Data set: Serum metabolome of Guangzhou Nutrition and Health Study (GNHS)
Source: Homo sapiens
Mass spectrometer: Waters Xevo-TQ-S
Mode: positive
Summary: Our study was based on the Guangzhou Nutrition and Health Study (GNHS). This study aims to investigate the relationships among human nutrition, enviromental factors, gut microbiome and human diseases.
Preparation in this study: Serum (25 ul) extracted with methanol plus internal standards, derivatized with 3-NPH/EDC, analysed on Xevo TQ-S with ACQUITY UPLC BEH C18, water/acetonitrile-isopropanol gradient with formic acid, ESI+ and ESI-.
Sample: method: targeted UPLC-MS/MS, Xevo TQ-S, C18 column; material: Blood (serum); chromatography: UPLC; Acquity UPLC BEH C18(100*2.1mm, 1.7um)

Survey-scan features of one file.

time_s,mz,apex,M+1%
97,121.900,9.8e6,-
109,267.000,1.7e7,-
129,271.970,1.3e5,-
137,121.900,1.6e4,-
142,273.000,5.7e3,-
